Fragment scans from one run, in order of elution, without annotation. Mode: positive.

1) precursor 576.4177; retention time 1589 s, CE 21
DOMINANT: 102.1278
MAJOR: 78.0183 220.1746 225.8727 239.9761 334.0177 386.8175 423.2763

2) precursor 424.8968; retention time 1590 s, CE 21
DOMINANT: 158.9640
MAJOR: 288.9216 424.8961
MINOR: 98.0998 164.0496 365.1940

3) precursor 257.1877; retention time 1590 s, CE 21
DOMINANT: 257.1877
MINOR: 195.0126
TRACE: 79.9384 125.1075 166.8930 185.0682 196.0052 241.2863

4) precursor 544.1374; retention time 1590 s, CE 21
DOMINANT: 544.1383
MAJOR: 105.0701 227.0840
MINOR: 142.9837 203.7581 203.8017

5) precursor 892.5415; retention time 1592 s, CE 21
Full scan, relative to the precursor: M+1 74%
DOMINANT: 892.5428
MINOR: 99.8799 105.0699 121.9700 132.9183 133.0858 225.8810 266.8383

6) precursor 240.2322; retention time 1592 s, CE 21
DOMINANT: 240.2319
MAJOR: 203.0851
MINOR: 57.9481 196.8502

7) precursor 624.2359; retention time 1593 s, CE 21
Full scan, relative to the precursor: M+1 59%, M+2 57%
DOMINANT: 221.0848 624.2358
MAJOR: 73.9262 126.8662 225.0429 232.7721 295.1028 422.1452 512.2054

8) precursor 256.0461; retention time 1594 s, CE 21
DOMINANT: 194.0093 256.0459
MINOR: 88.0756

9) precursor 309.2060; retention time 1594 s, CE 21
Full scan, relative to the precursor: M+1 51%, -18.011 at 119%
DOMINANT: 309.2046
MAJOR: 221.1166
MINOR: 57.0322 59.9657 66.9463 85.0284 115.0388 193.8940 196.0627 207.1855 253.1430 277.1797

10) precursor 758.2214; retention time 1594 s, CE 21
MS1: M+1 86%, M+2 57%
DOMINANT: 758.2214
MINOR: 149.0449 184.0730 225.0428 239.0951 281.0518 299.0614 341.0181 355.0700 359.0290 415.0372 429.0893 503.1073
TRACE: 97.9139 150.9478 175.1839 184.7800 201.1124 221.0844 225.2504 295.1025 344.9767 377.2574 475.0042

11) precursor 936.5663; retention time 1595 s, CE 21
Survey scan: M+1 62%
DOMINANT: 936.5676
MINOR: 103.9986 105.0699 110.9344 133.0859 204.2147 225.1274 226.7637 344.8323 373.2155 386.9229 518.8089 594.3210

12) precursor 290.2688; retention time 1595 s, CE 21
DOMINANT: 290.2689
MAJOR: 203.0850
TRACE: 69.9064 121.0827

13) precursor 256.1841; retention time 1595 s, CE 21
DOMINANT: 256.1842
MINOR: 194.0092

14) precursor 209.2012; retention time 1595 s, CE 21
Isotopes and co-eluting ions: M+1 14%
DOMINANT: 209.2012
TRACE: 123.0982 149.0233 150.9648 167.0334 179.2023 203.0857

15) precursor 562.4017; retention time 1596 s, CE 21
DOMINANT: 88.1120
MAJOR: 562.4022
MINOR: 66.8932 129.9516 156.0748 286.9836 347.8421 538.0388

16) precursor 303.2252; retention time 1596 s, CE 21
DOMINANT: 102.1276
MAJOR: 237.1329
MINOR: 191.8471 203.1763 257.2831

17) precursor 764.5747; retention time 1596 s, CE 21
DOMINANT: 102.1278
MAJOR: 158.9643 764.5747
MINOR: 274.0828 347.2207 413.1319

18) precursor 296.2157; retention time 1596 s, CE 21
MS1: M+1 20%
DOMINANT: 296.2155
MAJOR: 125.1073 207.1855
TRACE: 90.9764 233.9130

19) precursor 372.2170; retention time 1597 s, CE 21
DOMINANT: 53.9965 73.0469 112.9487 202.0900 356.0709
MAJOR: 86.8740 114.9597 132.0623 146.9164

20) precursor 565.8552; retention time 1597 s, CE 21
DOMINANT: 565.8541
MAJOR: 131.8932 387.0062 493.4190

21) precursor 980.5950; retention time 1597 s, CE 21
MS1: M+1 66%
DOMINANT: 980.5937
MINOR: 105.0698 133.0861 191.1083 442.1209 513.7452 810.3727
TRACE: 206.0707 370.7225

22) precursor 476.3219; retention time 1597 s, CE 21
DOMINANT: 74.0964 158.9639
MAJOR: 128.8985 364.1775
MINOR: 113.9235 249.1727 273.9823 278.0462

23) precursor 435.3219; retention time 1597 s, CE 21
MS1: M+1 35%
DOMINANT: 105.1334 113.0971 146.9851 158.9650 167.9199 199.8303 246.0039

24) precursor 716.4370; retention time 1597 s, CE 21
DOMINANT: 716.4366
MAJOR: 89.0599 105.0700
MINOR: 81.0474 85.9260 102.0853 133.0862 215.2327 223.2282 287.3474 548.7711

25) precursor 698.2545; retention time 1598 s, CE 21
DOMINANT: 295.1027 698.2538
MAJOR: 221.0847 239.0946
MINOR: 82.0755 87.8877 168.9440 202.2303 225.0427 293.9265 678.7937

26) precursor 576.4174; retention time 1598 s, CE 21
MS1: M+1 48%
DOMINANT: 102.1277
MAJOR: 576.4155
TRACE: 88.1171 157.9424 180.9957 225.2143

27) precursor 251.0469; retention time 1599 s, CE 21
DOMINANT: 251.0467
TRACE: 76.8837 83.0854 98.9843 152.1609 186.1314 223.0764 233.1905

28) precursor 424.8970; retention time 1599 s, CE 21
DOMINANT: 158.9641 239.1489 424.8972
MAJOR: 365.1931 407.3359
MINOR: 67.9142 80.0892 133.0860 173.7901 267.3118 405.2769 421.7834

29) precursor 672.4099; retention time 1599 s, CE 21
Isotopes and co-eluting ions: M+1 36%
DOMINANT: 672.4112
MAJOR: 89.0598 105.0701 133.0860
MINOR: 74.0964 91.0228 195.2244 306.2190

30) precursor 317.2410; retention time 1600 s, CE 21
DOMINANT: 102.1277
MINOR: 51.0254 213.0198 237.1340 275.7223

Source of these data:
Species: Homo sapiens; human cytomegalovirus
Mass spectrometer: Thermo Orbitrap Exploris 240
Method: positive mode, reversed phase C18
Material: cultured primary fibroblast cells
Strain: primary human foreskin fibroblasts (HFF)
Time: 72 hours post infection
Treatment: HCMV infection with vehicle (water)
This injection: sample source: Primary human fibroblast cells (HFF)
Title: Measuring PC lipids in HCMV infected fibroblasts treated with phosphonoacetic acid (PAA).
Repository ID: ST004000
